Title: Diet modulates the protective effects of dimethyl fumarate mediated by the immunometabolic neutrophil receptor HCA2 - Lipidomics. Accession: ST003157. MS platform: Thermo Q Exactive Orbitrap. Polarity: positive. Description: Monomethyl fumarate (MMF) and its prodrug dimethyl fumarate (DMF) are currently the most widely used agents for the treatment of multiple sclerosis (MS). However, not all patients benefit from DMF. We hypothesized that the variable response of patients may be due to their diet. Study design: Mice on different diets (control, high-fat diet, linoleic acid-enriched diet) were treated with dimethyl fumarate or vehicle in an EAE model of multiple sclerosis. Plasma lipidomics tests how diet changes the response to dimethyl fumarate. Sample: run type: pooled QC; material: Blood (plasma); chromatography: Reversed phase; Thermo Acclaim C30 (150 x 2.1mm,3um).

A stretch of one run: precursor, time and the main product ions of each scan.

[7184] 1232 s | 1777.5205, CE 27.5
(577.518, 100.0)
(575.508, 51.9)
(599.507, 36.6)
(623.505, 32.4)
(649.528, 25.4)
(1430.125, 18.8)
(1173.085, 18.3)
(1051.722, 18.0)
(177.037, 13.9)
(537.572, 13.4)
(239.239, 12.9)
(382.786, 12.6)
(286.247, 11.5)
(187.698, 11.3)
(129.069, 11.0)
(295.338, 11.0)
(123.117, 9.7)
(195.268, 9.6)
(159.118, 9.5)
(145.102, 9.3)
(135.117, 9.2)
(138.951, 8.0)
(124.804, 7.7)

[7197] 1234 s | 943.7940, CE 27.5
(943.797, 100.0)
(91.953, 28.1)
(264.270, 17.7)
(743.613, 16.3)
(715.581, 12.2)
(687.556, 10.1)
(321.040, 7.5)
(183.176, 7.3)
(370.194, 7.1)
(184.071, 6.7)
(91.104, 6.2)
(91.893, 5.7)

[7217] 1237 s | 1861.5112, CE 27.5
(953.753, 100.0)
(979.784, 82.5)
(929.759, 54.4)
(647.504, 42.1)
(954.761, 37.6)
(903.751, 35.9)
(980.772, 33.3)
(955.766, 24.7)
(1050.498, 22.7)
(446.878, 20.7)
(313.016, 19.9)
(556.972, 19.1)
(602.521, 18.9)
(429.530, 18.3)
(273.857, 16.8)
(244.598, 15.9)
(276.393, 15.7)

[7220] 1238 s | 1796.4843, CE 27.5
(239.097, 100.0)
(623.480, 59.4)
(611.442, 56.9)
(601.510, 56.9)
(544.458, 54.7)
(528.527, 53.1)
(250.445, 49.4)
(299.065, 47.2)
(328.347, 46.1)
(145.173, 33.2)

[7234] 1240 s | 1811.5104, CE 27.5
(929.762, 100.0)
(903.742, 87.2)
(930.761, 71.6)
(904.742, 38.1)
(647.505, 23.2)
(239.095, 22.1)
(225.043, 20.1)
(625.523, 13.2)
(299.062, 12.8)
(648.507, 10.4)
(979.777, 10.4)
(955.780, 9.3)
(1402.925, 9.0)
(339.291, 8.6)
(357.072, 7.4)
(167.055, 6.6)
(361.816, 6.4)
(220.682, 6.1)
(244.627, 5.9)
(151.468, 4.0)

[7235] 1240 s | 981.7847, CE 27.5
(981.795, 100.0)
(699.534, 16.5)
(623.500, 13.8)
(701.550, 11.4)
(91.954, 10.3)
(109.102, 9.4)
(81.070, 9.0)
(91.948, 8.6)
(109.089, 7.8)
(601.519, 6.3)
(95.086, 6.0)
(179.951, 4.6)
(113.979, 4.2)
(111.992, 4.2)

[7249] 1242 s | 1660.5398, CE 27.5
(570.549, 100.0)
(549.489, 81.4)
(575.505, 47.7)
(577.521, 44.8)
(571.552, 43.3)
(550.493, 38.7)
(523.474, 36.4)
(576.508, 23.4)
(578.524, 23.4)
(603.536, 19.9)
(524.478, 15.0)
(854.733, 10.7)
(855.739, 10.0)
(225.222, 9.9)
(604.539, 9.6)
(265.253, 9.1)
(121.102, 7.8)
(123.117, 7.8)
(135.118, 7.4)
(829.723, 6.5)
(828.722, 6.3)
(272.297, 6.1)
(237.223, 5.6)
(853.727, 5.1)
(149.133, 4.1)
(247.243, 4.0)
(239.237, 3.9)
(569.544, 3.8)
(137.132, 3.7)
(339.291, 3.3)
(827.710, 3.2)

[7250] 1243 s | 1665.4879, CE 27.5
(853.728, 100.0)
(834.757, 62.4)
(592.532, 11.3)
(571.473, 10.1)
(549.490, 8.7)
(570.550, 7.6)
(597.487, 6.8)
(577.519, 5.9)
(854.722, 5.5)
(575.504, 5.0)
(599.506, 4.4)
(523.472, 3.7)
(625.522, 3.1)

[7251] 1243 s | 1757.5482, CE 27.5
(601.521, 100.0)
(603.537, 70.5)
(575.506, 58.4)
(577.520, 25.2)
(265.254, 18.6)
(604.541, 12.2)
(339.291, 11.3)
(121.102, 11.0)
(135.117, 10.3)
(263.237, 8.2)
(576.510, 8.0)
(578.525, 7.9)
(549.489, 6.6)
(149.133, 6.1)
(203.180, 5.5)
(123.117, 5.4)
(247.243, 5.2)
(602.525, 4.9)
(550.496, 4.2)
(137.133, 4.1)
(163.148, 3.7)
(151.148, 3.6)
(133.101, 3.5)
(625.524, 3.4)
(313.274, 3.0)

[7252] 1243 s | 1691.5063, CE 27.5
(879.745, 100.0)
(880.748, 79.5)
(834.757, 36.6)
(835.760, 29.2)
(597.487, 14.1)
(575.503, 10.2)
(592.532, 8.2)
(623.503, 7.1)
(570.548, 6.9)
(598.491, 6.0)
(599.506, 5.0)
(625.523, 4.9)
(603.541, 4.8)
(593.538, 4.1)
(577.521, 3.8)
(571.558, 3.7)
(576.512, 3.3)

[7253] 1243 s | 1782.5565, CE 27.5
(603.537, 100.0)
(601.520, 80.1)
(577.521, 59.5)
(575.506, 53.0)
(604.540, 37.9)
(339.291, 31.3)
(265.254, 27.4)
(203.180, 24.2)
(578.524, 23.4)
(602.523, 20.7)
(135.117, 19.5)
(625.521, 16.7)
(313.276, 15.2)
(576.512, 15.1)
(123.117, 13.7)
(651.542, 13.0)
(149.133, 11.0)
(133.102, 10.9)
(627.540, 10.9)
(269.228, 9.8)
(549.490, 9.3)
(287.239, 9.2)
(263.238, 9.1)
(629.556, 7.6)
(337.276, 7.5)
(131.086, 7.5)
(189.165, 7.5)
(175.148, 7.4)
(145.101, 7.2)
(247.244, 6.5)
(163.148, 6.5)
(151.148, 6.4)
(599.510, 6.0)
(239.237, 5.7)
(171.117, 5.7)
(137.133, 5.7)

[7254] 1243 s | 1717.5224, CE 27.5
(905.760, 100.0)
(834.756, 24.7)
(623.503, 15.0)
(601.521, 12.6)
(603.535, 7.2)
(625.518, 6.8)
(904.744, 6.6)
(906.763, 6.5)
(592.531, 4.2)
(570.550, 3.6)
(602.528, 3.1)

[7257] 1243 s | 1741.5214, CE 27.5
(929.761, 100.0)
(930.764, 83.3)
(881.748, 11.2)
(626.516, 10.3)
(1219.154, 9.3)
(863.858, 8.4)
(603.532, 8.3)
(588.947, 8.2)
(536.345, 7.8)
(361.498, 7.2)
(529.296, 7.2)
(320.538, 6.9)
(328.306, 6.8)
(195.875, 6.1)
(178.403, 6.0)
(222.469, 5.8)
(128.758, 3.9)

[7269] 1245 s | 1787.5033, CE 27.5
(929.760, 100.0)
(930.762, 57.1)
(602.524, 46.8)
(603.532, 45.1)
(601.521, 32.8)
(604.537, 30.6)
(879.745, 30.2)
(955.776, 20.3)
(880.749, 17.5)
(905.760, 15.7)
(605.548, 15.6)
(903.745, 14.8)
(599.505, 13.2)
(265.253, 12.8)
(577.523, 11.0)
(956.779, 10.8)
(673.523, 10.3)
(625.521, 9.7)
(647.506, 9.2)
(623.503, 5.9)
(123.117, 5.6)
(135.117, 5.5)
(606.550, 5.4)
(904.755, 5.2)
(674.529, 5.1)
(266.258, 5.0)
(353.245, 4.8)
(651.535, 4.2)
(264.241, 4.2)
(628.780, 3.8)
(600.511, 3.7)
(1090.445, 3.7)
(339.289, 3.5)
(1055.369, 3.2)
(137.132, 3.2)
(1032.036, 3.1)

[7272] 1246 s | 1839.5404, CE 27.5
(955.774, 100.0)
(956.775, 50.9)
(905.759, 41.5)
(981.795, 32.3)
(906.764, 17.9)
(673.519, 17.4)
(1153.636, 16.0)
(1723.823, 15.8)
(603.545, 14.9)
(317.815, 14.7)
(483.127, 14.6)
(706.261, 13.8)
(507.612, 12.4)
(462.460, 11.6)
(237.949, 10.3)
(178.176, 8.7)
(178.477, 8.3)
(135.117, 7.6)

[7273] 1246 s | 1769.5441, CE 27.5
(955.779, 100.0)
(895.790, 92.4)
(601.519, 75.2)
(401.275, 58.0)
(577.526, 55.7)
(819.116, 53.6)
(498.145, 53.5)
(724.536, 51.4)
(319.185, 49.0)
(305.487, 47.1)
(235.488, 43.3)
(234.321, 41.1)
(131.988, 38.4)
(152.866, 36.9)
(201.982, 36.4)
(163.223, 34.1)
(125.499, 31.8)

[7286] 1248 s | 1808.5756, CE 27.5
(603.536, 100.0)
(601.521, 84.3)
(577.522, 76.9)
(575.507, 37.2)
(604.541, 31.8)
(339.292, 30.6)
(265.252, 24.3)
(651.541, 23.4)
(602.529, 20.7)
(135.117, 19.1)
(578.525, 19.0)
(627.537, 16.6)
(629.555, 15.8)
(203.180, 13.0)
(247.243, 12.7)
(576.506, 12.7)
(149.133, 12.5)
(652.541, 12.2)
(295.243, 11.7)
(337.274, 10.8)
(881.760, 10.5)
(163.148, 9.5)
(269.226, 9.3)
(131.085, 9.2)
(133.101, 8.4)
(171.117, 8.3)
(313.279, 8.1)
(145.102, 7.7)
(161.133, 7.5)
(159.117, 7.2)
(563.118, 7.1)
(263.239, 6.8)
(266.255, 6.5)
(147.117, 6.2)
(340.294, 6.1)
(239.238, 5.7)

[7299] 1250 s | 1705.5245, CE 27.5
(575.505, 100.0)
(577.521, 55.4)
(601.521, 52.1)
(576.509, 38.0)
(602.524, 23.3)
(551.505, 21.9)
(578.524, 21.1)
(549.490, 19.7)
(603.536, 13.2)
(239.237, 11.2)
(265.253, 10.1)
(263.238, 9.3)
(552.508, 9.2)
(550.493, 9.1)
(123.117, 7.1)
(135.117, 6.0)
(121.102, 5.9)
(604.540, 5.6)
(313.275, 5.6)
(137.133, 4.4)
(339.290, 4.1)
(245.227, 3.5)
(149.133, 3.4)
(247.243, 3.1)

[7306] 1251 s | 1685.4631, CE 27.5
(879.745, 100.0)
(853.729, 81.9)
(880.748, 74.5)
(854.733, 58.9)
(827.712, 34.8)
(906.762, 31.9)
(828.715, 31.8)
(905.759, 31.5)
(597.484, 21.0)
(601.521, 17.5)
(575.502, 16.3)
(577.519, 16.3)
(623.502, 15.3)
(599.506, 13.0)
(598.491, 11.2)
(571.473, 8.0)
(576.513, 7.0)
(625.525, 5.7)
(549.491, 5.2)
(624.508, 5.2)
(569.544, 5.0)
(603.536, 4.7)
(523.472, 4.7)
(551.502, 4.6)
(801.695, 4.4)
(578.524, 4.1)
(602.525, 4.0)
(550.494, 3.9)
(600.507, 3.9)
(802.706, 3.7)
(730.954, 3.5)
(123.117, 3.4)
(572.478, 3.1)
(239.238, 3.0)

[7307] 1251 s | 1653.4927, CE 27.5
(575.506, 100.0)
(577.520, 80.2)
(601.521, 58.5)
(576.506, 46.1)
(523.474, 45.9)
(578.521, 38.7)
(549.489, 36.5)
(551.503, 31.1)
(602.527, 26.1)
(552.514, 21.0)
(550.498, 19.0)
(524.481, 17.2)
(495.445, 15.9)
(121.101, 13.0)
(579.545, 12.7)
(265.255, 12.2)
(135.117, 9.6)
(239.237, 9.5)
(263.237, 8.0)
(580.540, 7.9)
(123.117, 7.8)
(1380.758, 7.2)
(313.276, 7.1)
(553.414, 6.3)
(137.133, 5.7)
(240.327, 5.7)
(343.075, 5.1)
(240.242, 5.0)
(203.940, 4.9)
(163.147, 4.8)
(174.974, 4.0)
(128.605, 3.6)

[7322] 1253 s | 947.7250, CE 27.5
(879.744, 100.0)
(597.487, 10.0)
(623.499, 9.2)
(91.954, 9.2)
(599.503, 8.0)
(81.070, 6.8)
(575.505, 6.3)
(601.516, 5.5)
(91.948, 4.6)
(577.518, 4.3)
(83.086, 4.3)
(95.086, 3.8)
(121.102, 3.3)
(665.169, 3.2)
(747.720, 3.2)
(90.977, 3.2)

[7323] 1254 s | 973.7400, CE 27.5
(905.762, 100.0)
(623.498, 11.5)
(91.954, 8.7)
(625.516, 7.5)
(91.948, 5.7)
(81.070, 4.8)
(601.520, 4.3)
(95.086, 3.9)

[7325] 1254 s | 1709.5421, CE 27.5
(577.518, 100.0)
(578.525, 78.4)
(576.510, 73.9)
(575.507, 61.8)
(853.732, 49.7)
(602.529, 47.9)
(879.749, 40.6)
(603.528, 33.7)
(604.544, 32.3)
(541.697, 29.6)
(971.466, 29.4)
(714.193, 28.2)
(266.570, 21.4)
(270.674, 20.2)
(151.148, 19.8)
(210.569, 18.5)
(257.059, 18.2)
(139.756, 16.8)
(179.650, 16.5)
(123.117, 15.0)

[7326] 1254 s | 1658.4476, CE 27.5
(879.737, 100.0)
(880.748, 71.1)
(854.735, 31.2)
(853.728, 28.5)
(1475.183, 22.6)
(1127.402, 20.5)
(597.484, 18.5)
(409.773, 17.0)
(519.980, 16.6)
(437.464, 15.9)
(362.226, 15.1)
(239.830, 14.6)
(306.702, 14.1)
(270.910, 13.8)
(218.925, 13.4)
(260.961, 13.2)
(134.677, 10.4)

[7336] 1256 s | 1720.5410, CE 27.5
(577.521, 100.0)
(575.505, 84.9)
(601.522, 81.9)
(563.508, 64.0)
(603.538, 40.2)
(578.527, 38.2)
(589.522, 38.0)
(602.527, 30.3)
(576.512, 22.5)
(135.117, 21.4)
(564.509, 21.2)
(265.254, 18.1)
(591.542, 16.4)
(604.544, 15.6)
(339.292, 15.0)
(121.101, 12.8)
(123.117, 12.7)
(590.519, 12.6)
(779.621, 12.3)
(533.727, 11.4)
(294.843, 11.0)
(239.237, 10.9)
(537.495, 10.7)
(263.238, 10.5)
(547.597, 10.4)
(627.530, 10.2)
(224.731, 9.0)
(268.996, 8.4)
(149.133, 7.9)
(224.911, 7.1)
(134.894, 6.4)
(123.920, 6.0)
(137.133, 5.5)
(119.216, 5.0)

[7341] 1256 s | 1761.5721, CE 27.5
(603.536, 100.0)
(578.527, 74.5)
(604.540, 71.0)
(602.527, 65.5)
(577.525, 64.6)
(905.765, 51.4)
(576.507, 41.1)
(575.505, 36.2)
(601.528, 35.5)
(1553.539, 34.5)
(844.493, 31.5)
(599.511, 31.2)
(121.102, 26.2)
(266.017, 24.4)
(135.117, 21.6)
(133.700, 20.9)
(160.914, 19.9)
(175.685, 19.6)
(140.641, 18.2)

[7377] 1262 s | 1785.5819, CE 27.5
(603.538, 100.0)
(577.521, 70.6)
(605.555, 31.5)
(627.541, 24.5)
(339.292, 22.5)
(601.516, 17.3)
(341.305, 11.8)
(203.180, 9.6)
(265.254, 9.5)
(1403.668, 9.4)
(287.240, 9.3)
(579.540, 9.2)
(1102.373, 8.8)
(625.521, 8.6)
(1363.599, 8.4)
(313.274, 8.3)
(1317.659, 8.2)
(663.200, 8.0)
(247.243, 7.5)
(767.803, 7.4)
(352.600, 7.3)
(123.117, 6.4)
(313.650, 6.1)
(170.777, 5.7)
(203.872, 5.6)
(183.604, 5.5)
(149.133, 5.3)
(155.333, 4.7)
(151.205, 4.5)

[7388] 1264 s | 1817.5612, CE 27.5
(957.787, 100.0)
(931.771, 58.2)
(958.803, 56.9)
(932.776, 28.1)
(625.524, 25.5)
(907.776, 25.3)
(881.764, 16.5)
(675.537, 14.9)
(1339.193, 14.1)
(952.987, 13.8)
(525.370, 11.8)
(487.717, 11.7)
(367.499, 11.3)
(219.405, 10.7)
(237.325, 10.7)
(313.345, 10.7)
(196.848, 9.6)
(148.958, 9.3)

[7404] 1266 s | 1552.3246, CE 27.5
(855.743, 100.0)
(599.505, 14.6)
(577.522, 14.2)
(573.486, 5.4)
(872.182, 4.0)
(400.114, 3.6)
(757.769, 3.5)
(651.721, 3.4)
(1111.697, 3.3)
(406.075, 3.1)
(288.591, 3.0)

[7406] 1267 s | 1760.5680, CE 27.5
(603.538, 100.0)
(577.521, 95.4)
(605.556, 22.7)
(578.526, 21.2)
(601.522, 20.1)
(265.253, 18.9)
(579.541, 16.6)
(575.508, 13.1)
(666.708, 11.0)
(1591.857, 11.0)
(121.101, 11.0)
(339.290, 9.9)
(721.251, 9.4)
(123.117, 8.7)
(239.238, 8.7)
(247.245, 8.2)
(135.117, 7.9)
(286.004, 6.8)
(142.178, 5.7)
